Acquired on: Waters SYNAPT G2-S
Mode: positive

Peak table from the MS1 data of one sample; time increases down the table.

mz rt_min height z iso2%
93.970 4.85 1.1e2 - -
307.842 4.85 1.9e2 - -
213.877 4.85 1.4e2 - -
177.118 4.85 1.4e2 - -
269.898 4.85 1.1e2 - -
208.932 4.85 4.8e2 - -
194.107 4.85 3.2e2 - -
149.015 4.85 2.7e2 - -
195.113 4.85 2.1e2 - -
189.011 4.85 8.4e1 - -
233.065 4.86 2.2e2 - -
140.061 4.86 1.6e2 - -
177.949 4.86 1.2e2 - -
218.095 4.87 2.4e2 - -
156.033 4.87 2.3e2 - -
140.086 4.87 1.2e2 - -
173.861 4.87 7.4e1 - -
125.981 4.87 3.1e2 - -
301.058 4.87 2.8e2 - -
181.975 4.87 2.1e2 - -
55.932 4.87 1.8e2 - -
309.921 4.87 1.7e2 - -
186.912 4.87 1.3e2 - -
173.921 4.87 1.0e2 - -
317.033 4.87 9.7e1 - -
187.085 4.88 1.2e2 - -
157.994 4.88 1.2e2 - -
113.935 4.88 8.5e1 - -
186.946 4.88 1.7e2 - -
118.080 4.88 1.7e2 - -
109.963 4.88 9.3e1 - -
194.107 4.89 4.4e2 - -
261.116 4.89 2.3e2 - -
218.098 4.89 2.3e2 - -
139.956 4.89 1.9e2 - -
170.087 4.89 1.4e2 - -
142.955 4.89 1.4e2 - -
281.080 4.89 1.2e2 - -
195.111 4.90 2.3e2 - -
110.955 4.90 1.2e2 - -
220.047 4.90 1.1e2 - -
225.900 4.90 9.2e1 - -
250.884 4.90 1.2e2 - -
87.939 4.90 9.6e1 - -
171.140 4.90 2.6e2 - -
234.851 4.90 1.3e2 - -
210.922 4.90 9.9e1 - -
201.877 4.91 2.5e2 - -
262.844 4.91 1.7e2 - -
136.914 4.91 1.1e2 - -
177.119 4.91 1.1e2 - -
258.873 4.92 4.0e2 - -
145.027 4.92 2.2e2 - -
191.907 4.92 1.3e2 - -
98.979 4.92 1.1e2 - -
363.804 4.92 6.8e1 - -
141.975 4.92 3.6e2 - -
241.865 4.92 9.2e1 - -
114.958 4.93 2.5e2 - -
197.118 4.93 1.7e2 - -
134.934 4.93 7.5e1 - -
191.930 4.93 4.8e2 - -
194.103 4.93 1.3e2 - -
181.099 4.93 1.1e2 - -
128.964 4.93 1.0e2 - -
143.952 4.93 1.7e2 - -
176.974 4.93 1.1e2 - -
236.925 4.94 4.0e2 - -
173.039 4.94 2.9e2 - -
201.875 4.94 2.5e2 - -
115.958 4.94 2.3e2 - -
307.841 4.94 1.9e2 - -
70.938 4.94 1.4e2 - -
185.914 4.94 1.4e2 - -
260.874 4.94 8.6e1 - -
307.845 4.95 2.5e2 - -
187.913 4.95 2.0e2 - -
149.899 4.95 1.4e2 - -
150.906 4.95 1.3e2 - -
196.902 4.95 1.1e2 - -
136.068 4.95 2.3e2 - -
124.950 4.95 1.4e2 - -
233.068 4.95 1.3e2 - -
90.899 4.95 9.8e1 - -
152.048 4.96 1.7e2 - -
165.903 4.96 1.5e2 - -
241.871 4.96 3.9e2 - -
247.882 4.96 1.8e2 - -
186.946 4.96 1.5e2 - -
179.980 4.96 1.4e2 - -
158.079 4.96 1.2e2 - -
429.216 4.96 1.1e2 - -
189.010 4.97 1.6e2 - -
279.849 4.97 1.6e2 - -
185.881 4.97 1.2e2 - -
173.070 4.97 2.9e2 - -
131.962 4.97 1.6e2 - -
149.016 4.98 3.2e2 - -
275.873 4.98 1.4e2 - -
92.962 4.98 8.9e1 - -
99.964 4.99 2.6e2 - -
109.963 4.99 1.1e2 - -
197.887 4.99 1.3e2 - -
110.003 4.99 8.6e1 - -
177.118 4.99 1.7e2 - -
161.087 4.99 1.5e2 - -
130.000 5.00 1.4e2 - -
137.957 5.00 3.5e2 - -
194.108 5.00 2.9e2 - -
161.003 5.00 2.2e2 - -
392.790 5.00 2.2e2 - -
167.911 5.00 2.1e2 - -
241.874 5.00 2.0e2 - -
114.966 5.00 1.5e2 - -
166.950 5.03 1.8e2 - -
187.084 5.03 1.7e2 - -
197.891 5.03 1.2e2 - -
111.086 5.03 8.0e1 - -
149.015 5.03 3.1e2 - -
218.918 5.03 2.8e2 - -
183.102 5.03 2.5e2 - -
89.055 5.03 1.5e2 - -
97.955 5.04 8.5e1 - -
194.106 5.05 4.0e2 - -
143.951 5.05 2.7e2 - -
429.216 5.05 1.3e2 - -
126.964 5.05 1.1e2 - -
213.876 5.06 2.2e2 - -
188.929 5.06 1.2e2 - -
223.893 5.07 2.2e2 - -
144.073 5.07 3.0e2 - -
173.070 5.07 2.4e2 - -
197.117 5.07 1.7e2 - -
268.894 5.08 4.3e2 - -
275.874 5.08 1.9e2 - -
230.882 5.08 1.6e2 - -
117.953 5.08 1.6e2 - -
246.849 5.08 3.3e2 - -
199.083 5.08 1.6e2 - -
150.906 5.08 1.5e2 - -
258.872 5.08 2.6e2 - -
90.972 5.08 1.8e2 - -
197.892 5.08 1.7e2 - -
209.969 5.08 1.5e2 - -
136.105 5.08 1.4e2 - -
156.954 5.09 4.3e2 - -
71.926 5.09 1.8e2 - -
161.087 5.09 1.1e2 - -
116.970 5.09 3.9e2 - -
118.080 5.09 2.0e2 - -
261.119 5.09 1.5e2 - -
149.898 5.09 1.2e2 - -
136.914 5.09 1.1e2 - -
263.852 5.09 9.8e1 - -
269.899 5.09 7.6e1 - -
97.956 5.09 1.6e2 - -
128.965 5.09 1.0e2 - -
112.046 5.09 9.4e1 - -
262.843 5.10 1.6e2 - -
125.102 5.10 1.2e2 - -
157.994 5.10 1.2e2 - -
138.957 5.10 3.3e2 - -
214.909 5.10 1.8e2 - -
103.950 5.10 1.6e2 - -
201.876 5.10 2.8e2 - -
186.946 5.11 2.4e2 - -
196.901 5.11 1.9e2 - -
140.954 5.11 1.7e2 - -
100.951 5.11 3.6e2 - -
236.927 5.11 2.4e2 - -
260.922 5.11 2.1e2 - -
233.066 5.11 1.6e2 - -
214.905 5.11 3.6e2 - -
193.919 5.11 3.3e2 - -
347.799 5.11 2.2e2 - -
169.897 5.11 1.6e2 - -
234.848 5.12 1.7e2 - -
413.243 5.12 1.6e2 - -
192.927 5.12 1.5e2 - -
152.049 5.12 1.5e2 - -
258.868 5.12 1.2e2 - -
187.116 5.12 9.9e1 - -
303.868 5.12 9.3e1 - -
114.085 5.13 1.5e2 - -
80.941 5.13 7.9e1 - -
318.963 5.13 5.8e1 - -
114.964 5.13 2.9e2 - -
197.117 5.13 1.0e2 - -
102.008 5.13 4.4e2 - -
208.932 5.13 4.3e2 - -
111.962 5.13 2.3e2 - -
191.922 5.13 2.2e2 - -
138.983 5.13 2.0e2 - -
195.113 5.13 1.6e2 - -
98.966 5.14 2.1e2 - -
110.954 5.14 1.7e2 - -
181.977 5.14 1.2e2 - -
144.974 5.14 9.3e1 - -
138.963 5.14 1.9e2 - -
113.934 5.14 1.1e2 - -
167.905 5.15 2.4e2 - -
217.848 5.15 2.3e2 - -
156.953 5.16 4.0e2 - -
307.840 5.16 3.2e2 - -
136.055 5.16 3.2e2 - -
250.886 5.16 1.4e2 - -
357.820 5.16 1.1e2 - -
143.952 5.16 1.8e2 - -
141.928 5.16 1.7e2 - -
177.117 5.16 1.1e2 - -
173.070 5.17 4.1e2 - -
184.875 5.17 2.6e2 - -
137.959 5.17 1.5e2 - -
309.922 5.17 1.3e2 - -
186.947 5.17 1.3e2 - -
185.913 5.17 1.2e2 - -
112.961 5.17 1.2e2 - -
173.921 5.17 1.0e2 - -
141.978 5.18 2.0e2 - -
218.099 5.18 1.5e2 - -
150.906 5.18 1.3e2 - -
236.925 5.19 4.3e2 - -
275.872 5.19 2.6e2 - -
413.245 5.19 2.2e2 - -
118.080 5.19 1.6e2 - -
140.060 5.19 1.3e2 - -
191.925 5.19 3.6e2 - -
217.848 5.19 2.1e2 - -
165.912 5.19 1.0e2 - -
108.955 5.19 2.2e2 - -
187.085 5.19 1.7e2 - -
139.956 5.19 1.7e2 - -
177.949 5.19 1.5e2 - -
101.959 5.19 1.4e2 - -
428.010 5.19 1.2e2 - -
348.048 5.19 1.2e2 - -
100.927 5.20 2.0e2 - -
179.055 5.20 1.3e2 - -
136.924 5.20 3.7e2 - -
182.952 5.20 3.1e2 - -
140.953 5.20 1.7e2 - -
197.118 5.21 1.9e2 - -
149.898 5.21 1.3e2 - -
295.819 5.21 1.1e2 - -
138.964 5.21 2.5e2 - -
187.914 5.21 1.5e2 - -
199.084 5.21 1.0e2 - -
296.890 5.21 8.9e1 - -
186.911 5.21 8.7e1 - -
241.092 5.21 7.4e1 - -
173.069 5.21 3.9e2 - -
277.091 5.21 2.9e2 - -
279.849 5.21 2.4e2 - -
196.901 5.21 2.2e2 - -
193.916 5.21 2.1e2 - -
136.105 5.21 1.3e2 - -
241.871 5.24 2.9e2 - -
125.980 5.24 2.3e2 - -
109.963 5.24 8.7e1 - -
268.895 5.25 4.1e2 - -
134.935 5.25 1.5e2 - -
144.975 5.25 1.3e2 - -
234.851 5.25 1.2e2 - -
173.040 5.26 2.2e2 - -
110.955 5.26 1.4e2 - -
303.868 5.26 9.7e1 - -
90.973 5.26 9.4e1 - -
185.915 5.26 7.7e1 - -
413.244 5.26 2.1e2 - -
184.915 5.26 1.1e2 - -
113.949 5.26 9.7e1 - -
141.102 5.26 9.4e1 - -
137.957 5.27 3.1e2 - -
187.084 5.27 1.4e2 - -
247.879 5.27 3.8e2 - -
177.119 5.27 1.7e2 - -
139.956 5.27 1.4e2 - -
392.794 5.27 1.3e2 - -
161.086 5.27 1.2e2 - -
429.219 5.27 9.8e1 - -
166.948 5.28 2.0e2 - -
169.897 5.28 1.6e2 - -
111.086 5.28 1.2e2 - -
225.899 5.28 1.0e2 - -
115.959 5.28 2.6e2 - -
154.960 5.28 1.5e2 - -
114.086 5.28 1.4e2 - -
89.055 5.29 1.4e2 - -
230.877 5.30 4.2e2 - -
102.008 5.30 3.4e2 - -
262.842 5.30 2.3e2 - -
140.951 5.30 2.3e2 - -
192.920 5.30 1.2e2 - -
183.103 5.30 2.5e2 - -
128.965 5.30 1.6e2 - -
207.975 5.30 1.3e2 - -
193.905 5.30 1.2e2 - -
55.932 5.30 5.6e1 - -
239.135 5.30 3.6e2 - -
194.108 5.30 2.3e2 - -
275.876 5.30 1.6e2 - -
131.996 5.30 1.5e2 - -
142.952 5.30 1.4e2 - -
191.134 5.30 1.3e2 - -
100.926 5.30 1.2e2 - -
131.923 5.30 2.4e2 - -
258.873 5.30 2.1e2 - -
188.926 5.30 2.1e2 - -
152.048 5.30 1.7e2 - -
131.958 5.30 9.6e1 - -
137.957 5.31 3.0e2 - -
157.994 5.31 2.0e2 - -
624.599 5.31 1.8e2 - -
218.855 5.31 1.6e2 - -
173.040 5.31 1.6e2 - -
428.012 5.31 1.3e2 - -
94.960 5.32 2.3e2 - -
142.958 5.32 1.3e2 - -
279.848 5.32 1.2e2 - -
245.883 5.32 1.0e2 - -
301.059 5.32 2.8e2 - -
247.879 5.32 2.0e2 - -
219.885 5.32 1.8e2 - -
262.117 5.32 1.8e2 - -
133.079 5.32 1.6e2 - -
179.979 5.33 1.8e2 - -
241.867 5.33 1.6e2 - -
268.899 5.33 1.9e2 - -
166.951 5.33 1.5e2 - -
164.118 5.33 7.5e1 - -
183.102 5.33 2.4e2 - -
177.119 5.33 1.8e2 - -
138.965 5.33 1.2e2 - -
201.876 5.34 3.1e2 - -
209.970 5.34 1.8e2 - -
136.914 5.35 1.7e2 - -
179.056 5.35 1.3e2 - -
112.962 5.35 1.2e2 - -
102.008 5.36 3.8e2 - -
184.875 5.36 3.3e2 - -
144.073 5.36 2.5e2 - -
273.873 5.36 1.2e2 - -
130.002 5.36 1.1e2 - -
199.170 5.36 1.1e2 - -
214.905 5.36 3.7e2 - -
246.845 5.36 1.9e2 - -
195.111 5.36 1.5e2 - -
142.955 5.36 1.3e2 - -
170.087 5.36 1.2e2 - -
235.012 5.36 1.0e2 - -
347.799 5.37 1.8e2 - -
193.917 5.37 1.8e2 - -
348.049 5.37 1.7e2 - -
225.097 5.37 1.7e2 - -
277.088 5.38 1.7e2 - -
90.973 5.38 1.5e2 - -
199.083 5.38 1.3e2 - -
186.945 5.38 1.3e2 - -
234.849 5.38 1.1e2 - -
194.107 5.38 3.7e2 - -
109.964 5.38 1.5e2 - -
133.919 5.38 1.0e2 - -
111.962 5.39 2.4e2 - -
392.790 5.39 1.8e2 - -
95.968 5.39 1.7e2 - -
101.959 5.39 1.5e2 - -
184.914 5.39 1.3e2 - -
94.961 5.39 3.4e2 - -
196.901 5.39 1.4e2 - -
128.965 5.39 1.3e2 - -
169.897 5.39 1.3e2 - -
140.989 5.39 1.2e2 - -
71.925 5.40 2.5e2 - -
150.906 5.40 2.2e2 - -
262.842 5.40 2.1e2 - -
138.954 5.40 2.0e2 - -
275.874 5.41 2.4e2 - -
161.088 5.41 1.5e2 - -
103.950 5.41 1.5e2 - -
114.966 5.41 1.4e2 - -
262.121 5.41 1.4e2 - -
156.881 5.41 1.6e2 - -
309.921 5.41 1.4e2 - -
114.960 5.43 3.3e2 - -
213.876 5.43 2.0e2 - -
149.015 5.43 2.8e2 - -
110.970 5.43 1.4e2 - -
217.847 5.46 2.6e2 - -
156.034 5.46 3.1e2 - -
110.955 5.46 1.8e2 - -
159.959 5.46 8.1e1 - -
201.881 5.46 1.6e2 - -
277.088 5.46 1.6e2 - -
141.927 5.46 1.6e2 - -
269.860 5.46 1.3e2 - -
126.964 5.46 1.1e2 - -
144.073 5.47 4.0e2 - -
143.950 5.47 1.6e2 - -
145.027 5.47 1.5e2 - -
98.967 5.47 1.4e2 - -
